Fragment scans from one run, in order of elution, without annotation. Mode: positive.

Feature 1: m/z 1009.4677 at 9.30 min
m/z (Th): 147.0462 191.0730 206.0548 225.0435 306.9858 389.9080 390.9142 405.9058 406.9047 1009.4728
RelativeIntensity: 19.79 9.01 23.96 6.48 6.53 15.55 8.65 19.48 8.65 100.00

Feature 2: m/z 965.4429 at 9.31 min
m/z (Th): 117.0902 147.0453 148.0480 184.0697 189.0924 192.0725 355.0671 403.9338 935.2541 965.4426
RelativeIntensity: 2.33 10.15 3.41 4.49 3.26 3.34 2.18 2.30 2.11 100.00

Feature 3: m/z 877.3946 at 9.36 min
m/z (Th): 147.0465 184.0725 185.0773 191.0714 877.3900
RelativeIntensity: 11.92 100.00 6.54 4.38 42.38

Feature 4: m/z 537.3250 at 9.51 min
m/z (Th): 147.1176 253.0415 254.0422 282.2769 309.1039 310.1079 365.1663 366.1713 421.2280 499.2701
RelativeIntensity: 7.86 100.00 11.83 27.10 95.31 12.50 77.05 20.06 16.46 15.39

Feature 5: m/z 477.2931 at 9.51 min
m/z (Th): 147.1161 195.0205 251.0487 253.0403 254.0453 271.0575 307.1132 309.1061 310.1133 365.1657
RelativeIntensity: 13.76 5.96 4.28 100.00 8.92 6.17 7.29 59.42 9.74 15.34

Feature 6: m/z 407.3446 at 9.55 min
m/z (Th): 125.0002 184.0729 185.0746 262.2523 264.2660 265.2748
RelativeIntensity: 6.71 100.00 8.70 15.93 46.31 8.08

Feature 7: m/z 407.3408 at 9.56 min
m/z (Th): 86.0980 124.9981 184.0721 185.0743 262.2508 264.2682 265.2680
RelativeIntensity: 4.43 12.31 100.00 5.97 11.83 32.76 5.22

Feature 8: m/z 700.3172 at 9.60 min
m/z (Th): 115.0739 119.0153 124.9990 145.0663 184.0724 185.0762 225.0429 252.2674 264.2692 265.2536
RelativeIntensity: 4.33 4.65 4.65 5.84 100.00 10.01 4.87 8.55 22.02 5.84

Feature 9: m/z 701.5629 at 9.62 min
m/z (Th): 184.0727 185.0765 252.2661 264.2667 265.2731 282.2778 283.2834 502.4921 520.5106
RelativeIntensity: 68.99 7.49 9.67 100.00 22.71 15.00 4.94 5.27 4.67

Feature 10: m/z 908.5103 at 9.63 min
m/z (Th): 147.0395 184.0707 206.0513 283.0143 283.9992 285.0167 305.9781 306.9777 307.9824 908.5108
RelativeIntensity: 5.52 11.96 9.08 23.10 9.12 5.04 100.00 18.92 12.82 16.52

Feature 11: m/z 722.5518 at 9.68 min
m/z (Th): 184.0718 185.0741 186.0758 563.4553 722.5534
RelativeIntensity: 100.00 14.31 4.45 4.88 90.43

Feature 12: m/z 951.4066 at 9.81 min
m/z (Th): 146.9821 147.0471 184.0745 299.0579 321.1723 599.5082 782.5704 783.5765 808.5867 951.4148
RelativeIntensity: 5.01 10.37 12.79 5.85 4.76 6.55 6.50 5.21 5.90 100.00

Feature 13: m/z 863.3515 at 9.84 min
m/z (Th): 147.0483 184.0744 191.0736 199.1235 264.2661 265.2554 861.5048 863.3526
RelativeIntensity: 17.03 15.75 6.01 5.31 11.60 5.36 5.31 100.00

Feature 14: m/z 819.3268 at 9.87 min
m/z (Th): 145.0650 147.0426 184.0728 185.0738 186.0826 195.0500 249.0603 819.3373
RelativeIntensity: 5.16 5.02 100.00 7.65 6.93 6.36 4.16 41.02

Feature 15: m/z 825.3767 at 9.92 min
m/z (Th): 104.1079 133.0853 147.0474 184.0720 185.0805 191.0738 217.0912 239.0972 822.3177 825.3705
RelativeIntensity: 5.29 11.15 25.71 100.00 7.12 12.16 5.55 6.43 5.42 27.03

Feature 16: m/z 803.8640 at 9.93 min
m/z (Th): 140.0637 146.9800 147.0438 148.0485 184.0735 185.0776 189.0957 190.9033 803.8719
RelativeIntensity: 6.37 9.14 10.93 6.99 100.00 9.89 9.89 8.37 12.11

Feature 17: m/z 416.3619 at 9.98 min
m/z (Th): 122.0727 123.0805 150.0671 151.0739 152.0785 177.0901 191.1046 205.1210 219.1396 416.3604
RelativeIntensity: 5.15 5.93 22.68 100.00 30.57 14.31 37.48 6.64 4.65 22.64

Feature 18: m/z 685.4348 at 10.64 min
m/z (Th): 190.9044 685.4352
RelativeIntensity: 1.43 100.00

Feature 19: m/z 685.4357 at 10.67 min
m/z (Th): 497.2523 685.4343
RelativeIntensity: 0.50 100.00

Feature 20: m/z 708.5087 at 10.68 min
m/z (Th): 439.2057 495.2628 496.2676 551.3263 552.3328 553.3290 607.3893 608.3910 663.4591 664.4585
RelativeIntensity: 20.34 97.22 25.15 100.00 36.87 8.06 86.33 31.74 51.27 25.37

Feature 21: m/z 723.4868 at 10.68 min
m/z (Th): 439.2050 495.2646 496.2708 551.3277 552.3297 607.3915 608.3967 663.4507 685.4330 686.4381
RelativeIntensity: 9.70 47.02 15.16 52.54 16.04 32.67 10.63 14.50 100.00 19.42

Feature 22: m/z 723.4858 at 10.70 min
m/z (Th): 439.2034 495.2663 496.2680 551.3265 552.3328 607.3880 608.3945 663.4535 685.4335 686.4346
RelativeIntensity: 12.19 61.77 13.88 51.51 16.72 31.91 12.13 13.35 100.00 17.80

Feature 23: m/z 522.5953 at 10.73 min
m/z (Th): 179.0622 268.2804 495.8305 522.5994
RelativeIntensity: 5.38 5.79 5.52 100.00

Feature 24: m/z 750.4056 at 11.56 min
m/z (Th): 709.3805 710.2432 710.3772 711.3810 712.3796 750.3958
RelativeIntensity: 100.00 4.98 49.98 45.34 11.10 4.27

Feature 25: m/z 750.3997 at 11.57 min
m/z (Th): 132.9717 184.0776 235.1242 709.3054 709.3764 710.3816 711.3716 712.3766 750.4029
RelativeIntensity: 4.77 4.23 5.60 6.13 100.00 56.01 61.82 18.10 5.45

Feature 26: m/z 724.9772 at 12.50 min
m/z (Th): 582.0199 681.9560 683.9507 684.9562 701.9617 702.9663 703.9603 704.9641 711.9606 713.9636
RelativeIntensity: 12.47 18.77 24.43 8.17 100.00 20.91 43.16 7.79 18.03 9.91

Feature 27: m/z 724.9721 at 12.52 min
m/z (Th): 582.0135 602.0234 681.9524 683.9438 685.9565 701.9545 702.9609 703.9583 711.9516 724.9722
RelativeIntensity: 9.75 6.12 9.78 17.53 7.47 100.00 15.22 26.15 14.00 7.00

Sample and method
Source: Homo sapiens
MS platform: maXis
Material: plasma
Data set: S aureus infection biomarkers
